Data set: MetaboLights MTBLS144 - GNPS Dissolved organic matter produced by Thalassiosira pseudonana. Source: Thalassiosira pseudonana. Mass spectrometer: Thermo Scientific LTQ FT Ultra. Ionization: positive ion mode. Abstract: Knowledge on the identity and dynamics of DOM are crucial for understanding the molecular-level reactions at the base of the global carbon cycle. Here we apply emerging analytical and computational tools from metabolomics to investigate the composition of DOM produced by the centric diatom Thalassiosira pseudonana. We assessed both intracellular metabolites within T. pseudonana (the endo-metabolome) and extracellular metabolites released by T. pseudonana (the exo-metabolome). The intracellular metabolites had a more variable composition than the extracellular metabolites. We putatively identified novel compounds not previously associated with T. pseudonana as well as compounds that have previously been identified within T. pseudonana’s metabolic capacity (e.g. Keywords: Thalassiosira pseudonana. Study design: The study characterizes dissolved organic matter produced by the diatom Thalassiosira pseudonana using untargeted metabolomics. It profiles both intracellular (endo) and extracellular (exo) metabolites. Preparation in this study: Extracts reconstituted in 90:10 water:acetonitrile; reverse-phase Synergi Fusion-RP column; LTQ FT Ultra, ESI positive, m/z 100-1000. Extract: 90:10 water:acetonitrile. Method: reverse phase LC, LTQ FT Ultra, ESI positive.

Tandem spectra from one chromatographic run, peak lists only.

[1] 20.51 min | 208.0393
Very strong (> 60 %):
166.908
Strong (25–60 %):
127.101 166.057
Medium (5–25 %):
151.066 160.931 165.008
Weak (≤ 5 %):
175.125 179.019

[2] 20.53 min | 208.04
Very strong (> 60 %):
166.876
Strong (25–60 %):
127.080 166.032
Medium (5–25 %):
151.051 161.076 175.173 179.123
Weak (≤ 5 %):
133.040 165.150

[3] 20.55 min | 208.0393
Very strong (> 60 %):
166.866
Strong (25–60 %):
127.114 166.006
Medium (5–25 %):
151.117 161.020
Weak (≤ 5 %):
179.198

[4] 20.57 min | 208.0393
Very strong (> 60 %):
165.971 166.906
Strong (25–60 %):
127.168
Medium (5–25 %):
89.107 149.162 151.092 153.120 161.060 162.880 164.863
Weak (≤ 5 %):
161.989

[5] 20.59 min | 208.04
Very strong (> 60 %):
165.971 166.974
Strong (25–60 %):
127.144 161.042
Medium (5–25 %):
89.108 151.108 165.197 179.160
Weak (≤ 5 %):
135.173

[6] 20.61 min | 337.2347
Very strong (> 60 %):
126.999
Strong (25–60 %):
129.016 295.753
Medium (5–25 %):
294.772
Weak (≤ 5 %):
296.906

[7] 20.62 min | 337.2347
Very strong (> 60 %):
127.053
Strong (25–60 %):
129.057
Medium (5–25 %):
291.046 294.876 295.758

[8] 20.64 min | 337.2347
Very strong (> 60 %):
127.038
Strong (25–60 %):
129.076
Medium (5–25 %):
128.008 290.870 295.841

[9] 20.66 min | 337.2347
Very strong (> 60 %):
127.029
Strong (25–60 %):
129.059 295.852
Medium (5–25 %):
128.023 256.309 294.862
Weak (≤ 5 %):
296.726

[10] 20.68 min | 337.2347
Very strong (> 60 %):
127.063
Strong (25–60 %):
129.046 295.762
Medium (5–25 %):
290.974 294.807

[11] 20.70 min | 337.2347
Very strong (> 60 %):
127.007
Strong (25–60 %):
129.032 295.744
Medium (5–25 %):
290.975 294.992
Weak (≤ 5 %):
128.027

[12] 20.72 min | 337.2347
Very strong (> 60 %):
127.060
Strong (25–60 %):
129.044 295.853
Medium (5–25 %):
290.883 294.936

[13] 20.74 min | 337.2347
Very strong (> 60 %):
127.023
Strong (25–60 %):
129.020 295.802
Medium (5–25 %):
291.007 294.915 297.040
Weak (≤ 5 %):
256.276

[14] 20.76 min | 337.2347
Very strong (> 60 %):
127.041
Strong (25–60 %):
129.021 295.850
Medium (5–25 %):
294.985

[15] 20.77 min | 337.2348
Very strong (> 60 %):
127.004
Strong (25–60 %):
129.012 295.737
Medium (5–25 %):
294.886
Weak (≤ 5 %):
128.117

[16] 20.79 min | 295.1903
Very strong (> 60 %):
221.084
Strong (25–60 %):
239.125
Medium (5–25 %):
193.081 203.092 249.162
Weak (≤ 5 %):
139.073 161.080 175.142 267.113

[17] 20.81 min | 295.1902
Very strong (> 60 %):
221.040
Strong (25–60 %):
239.025
Medium (5–25 %):
139.141 193.114 203.109 249.113
Weak (≤ 5 %):
161.045 175.101 195.119 267.155

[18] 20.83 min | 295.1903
Very strong (> 60 %):
221.063
Strong (25–60 %):
239.063
Medium (5–25 %):
193.084 203.083 249.133
Weak (≤ 5 %):
139.070 161.075 175.053

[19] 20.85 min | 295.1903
Very strong (> 60 %):
221.094
Strong (25–60 %):
239.084
Medium (5–25 %):
193.087 203.100 249.134
Weak (≤ 5 %):
139.096 161.074 175.142

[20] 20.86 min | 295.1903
Very strong (> 60 %):
221.082
Strong (25–60 %):
239.067
Medium (5–25 %):
161.102 175.112 193.066 203.087 249.116
Weak (≤ 5 %):
139.100 195.046

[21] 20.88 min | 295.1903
Very strong (> 60 %):
221.036
Strong (25–60 %):
239.053
Medium (5–25 %):
193.112 203.105 249.089
Weak (≤ 5 %):
139.125 161.056 175.072 179.055 195.161

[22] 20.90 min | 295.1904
Very strong (> 60 %):
221.069
Strong (25–60 %):
239.048
Medium (5–25 %):
139.077 193.070 203.074 249.083
Weak (≤ 5 %):
161.099 175.099 195.110 267.173

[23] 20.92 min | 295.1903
Very strong (> 60 %):
221.051
Strong (25–60 %):
239.067
Medium (5–25 %):
193.059 203.074 249.118
Weak (≤ 5 %):
139.108 161.095 175.091 267.182

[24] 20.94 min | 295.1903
Very strong (> 60 %):
221.052
Strong (25–60 %):
239.083
Medium (5–25 %):
161.067 193.132 203.099 249.161
Weak (≤ 5 %):
175.115 195.122 267.078

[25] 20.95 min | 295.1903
Very strong (> 60 %):
221.039
Strong (25–60 %):
239.091
Medium (5–25 %):
139.142 175.120 193.130 203.097 249.150 267.122
Weak (≤ 5 %):
161.048

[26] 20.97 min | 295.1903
Very strong (> 60 %):
221.088
Strong (25–60 %):
239.098
Medium (5–25 %):
193.117 203.129 249.132 267.177
Weak (≤ 5 %):
139.130 161.113 175.103 179.114 195.109

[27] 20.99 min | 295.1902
Very strong (> 60 %):
221.107
Strong (25–60 %):
239.046
Medium (5–25 %):
175.127 193.122 203.146 249.154 267.142
Weak (≤ 5 %):
161.093

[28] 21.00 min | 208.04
Very strong (> 60 %):
166.960
Strong (25–60 %):
127.137 165.966
Medium (5–25 %):
151.094 160.955 164.972
Weak (≤ 5 %):
176.039

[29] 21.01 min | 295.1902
Very strong (> 60 %):
221.101
Strong (25–60 %):
239.087
Medium (5–25 %):
175.156 193.096 203.095 249.140 267.121
Weak (≤ 5 %):
139.094 161.115

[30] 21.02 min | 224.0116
Very strong (> 60 %):
182.895
Medium (5–25 %):
149.065 182.091

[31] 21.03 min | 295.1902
Very strong (> 60 %):
221.061
Strong (25–60 %):
239.105
Medium (5–25 %):
193.131 203.126 249.134 267.129
Weak (≤ 5 %):
139.152 161.077 175.067 179.078 195.172

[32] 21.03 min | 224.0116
Very strong (> 60 %):
182.934
Medium (5–25 %):
149.036 181.983

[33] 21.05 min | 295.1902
Very strong (> 60 %):
221.054
Strong (25–60 %):
239.092
Medium (5–25 %):
161.080 193.083 203.073 249.164 267.041
Weak (≤ 5 %):
139.117 175.167

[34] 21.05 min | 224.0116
Very strong (> 60 %):
182.920
Medium (5–25 %):
149.034 181.953

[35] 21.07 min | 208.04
Very strong (> 60 %):
166.050 166.930
Strong (25–60 %):
127.143
Medium (5–25 %):
133.172 151.071 160.926

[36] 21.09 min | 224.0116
Very strong (> 60 %):
182.876
Medium (5–25 %):
149.013 182.018

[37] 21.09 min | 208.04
Very strong (> 60 %):
166.004 166.905
Medium (5–25 %):
133.165 151.187 161.046 163.008 165.060

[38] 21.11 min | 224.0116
Very strong (> 60 %):
182.958
Medium (5–25 %):
149.058 182.014

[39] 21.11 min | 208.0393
Very strong (> 60 %):
166.951
Strong (25–60 %):
127.044 166.028
Medium (5–25 %):
160.961 176.199
Weak (≤ 5 %):
181.200

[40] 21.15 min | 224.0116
Very strong (> 60 %):
182.954
Medium (5–25 %):
149.055 181.980
Weak (≤ 5 %):
193.893

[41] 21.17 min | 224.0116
Very strong (> 60 %):
182.867
Medium (5–25 %):
149.032 182.016

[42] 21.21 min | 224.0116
Very strong (> 60 %):
182.938
Medium (5–25 %):
149.059 181.990

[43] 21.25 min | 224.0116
Very strong (> 60 %):
182.932
Medium (5–25 %):
148.991 182.035

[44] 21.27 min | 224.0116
Very strong (> 60 %):
182.906
Medium (5–25 %):
149.042 182.040

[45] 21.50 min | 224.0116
Very strong (> 60 %):
182.907
Medium (5–25 %):
149.020 182.088 197.031

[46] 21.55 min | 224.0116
Very strong (> 60 %):
182.925
Strong (25–60 %):
197.113
Medium (5–25 %):
149.014 165.140 181.940

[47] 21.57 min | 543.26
Very strong (> 60 %):
303.134 509.178
Medium (5–25 %):
301.108 304.093 321.059 361.968 402.150 427.178 444.058 509.782 510.292

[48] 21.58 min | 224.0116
Very strong (> 60 %):
182.879
Medium (5–25 %):
149.005 165.047 181.975 197.042

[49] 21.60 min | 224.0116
Very strong (> 60 %):
182.937
Medium (5–25 %):
149.038 165.115 181.963 197.193

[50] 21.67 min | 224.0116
Very strong (> 60 %):
182.913
Medium (5–25 %):
148.996 182.007

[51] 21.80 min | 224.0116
Very strong (> 60 %):
182.936
Medium (5–25 %):
148.980 182.055

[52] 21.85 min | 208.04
Very strong (> 60 %):
166.012 166.925
Strong (25–60 %):
127.133
Medium (5–25 %):
150.952 161.087 165.122 180.014

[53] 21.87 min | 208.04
Very strong (> 60 %):
166.005 166.967
Strong (25–60 %):
127.134
Medium (5–25 %):
151.071 161.052 175.901 179.037 179.982
Weak (≤ 5 %):
145.019 149.107

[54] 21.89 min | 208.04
Very strong (> 60 %):
166.021 166.878
Strong (25–60 %):
127.069
Medium (5–25 %):
151.141 160.953 180.102
Weak (≤ 5 %):
162.050 165.121

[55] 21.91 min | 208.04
Very strong (> 60 %):
166.065 166.886
Strong (25–60 %):
127.101
Medium (5–25 %):
133.147 151.132 161.043 179.905
Weak (≤ 5 %):
145.177 178.928

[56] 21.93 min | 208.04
Very strong (> 60 %):
166.891
Strong (25–60 %):
166.017
Medium (5–25 %):
133.082 151.161 160.975 180.007

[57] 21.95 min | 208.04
Very strong (> 60 %):
166.960
Strong (25–60 %):
166.075
Medium (5–25 %):
151.193 161.090 180.057

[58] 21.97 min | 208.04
Very strong (> 60 %):
166.951
Strong (25–60 %):
127.146 165.988
Medium (5–25 %):
151.007 160.999 163.102 178.899 179.877
Weak (≤ 5 %):
132.938 165.059

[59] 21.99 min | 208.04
Very strong (> 60 %):
166.007 166.931
Strong (25–60 %):
127.121 160.996
Medium (5–25 %):
151.179 178.841 180.154

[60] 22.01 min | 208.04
Very strong (> 60 %):
165.945 166.926
Strong (25–60 %):
127.149
Medium (5–25 %):
151.026 161.100 165.030 175.106 178.830
Weak (≤ 5 %):
145.163 153.058 175.976

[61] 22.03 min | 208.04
Very strong (> 60 %):
166.907
Strong (25–60 %):
127.168 166.032
Medium (5–25 %):
151.155 160.972

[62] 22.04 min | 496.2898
Very strong (> 60 %):
460.797
Strong (25–60 %):
415.045 432.807
Medium (5–25 %):
359.044 371.131 387.056 404.824 414.379
Weak (≤ 5 %):
348.837

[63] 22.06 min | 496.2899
Very strong (> 60 %):
460.829
Strong (25–60 %):
414.939 432.806
Medium (5–25 %):
359.093 371.131 387.136 404.962 460.070
Weak (≤ 5 %):
348.845 376.915

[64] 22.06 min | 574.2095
Very strong (> 60 %):
487.083 532.907
Medium (5–25 %):
318.866 486.088 504.478 528.034

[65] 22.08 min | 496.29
Very strong (> 60 %):
414.966 460.805
Strong (25–60 %):
432.866
Medium (5–25 %):
359.041 371.146 387.135 404.839
Weak (≤ 5 %):
348.841

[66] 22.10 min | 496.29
Very strong (> 60 %):
460.855
Strong (25–60 %):
415.107 432.992
Medium (5–25 %):
359.136 371.152 387.107 404.895 414.484 432.445 460.066
Weak (≤ 5 %):
348.870

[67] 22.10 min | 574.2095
Very strong (> 60 %):
486.959
Strong (25–60 %):
533.027
Medium (5–25 %):
486.121 504.262 504.868 527.983 532.526
Weak (≤ 5 %):
318.882

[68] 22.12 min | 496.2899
Very strong (> 60 %):
460.773
Strong (25–60 %):
414.975 432.790
Medium (5–25 %):
359.025 371.106 387.086 404.858

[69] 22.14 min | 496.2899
Very strong (> 60 %):
460.821
Strong (25–60 %):
414.980 432.767
Medium (5–25 %):
358.997 371.062 376.876 387.113 405.028
Weak (≤ 5 %):
348.889

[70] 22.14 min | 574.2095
Very strong (> 60 %):
486.997 532.824
Medium (5–25 %):
318.840 486.106 504.721 528.031

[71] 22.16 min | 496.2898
Very strong (> 60 %):
460.854
Strong (25–60 %):
415.040 432.988
Medium (5–25 %):
348.943 359.030 371.185 387.096 404.865 432.445
Weak (≤ 5 %):
376.953 414.393 459.996

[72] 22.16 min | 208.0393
Very strong (> 60 %):
166.040 166.885
Medium (5–25 %):
133.046 151.082 161.022 163.017
Weak (≤ 5 %):
179.941

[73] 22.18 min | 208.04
Very strong (> 60 %):
166.005 166.946
Strong (25–60 %):
127.114
Medium (5–25 %):
161.024 165.193

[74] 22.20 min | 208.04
Very strong (> 60 %):
165.994 166.868
Strong (25–60 %):
127.106
Medium (5–25 %):
133.057 161.085
Weak (≤ 5 %):
151.200 163.077 164.889 174.906
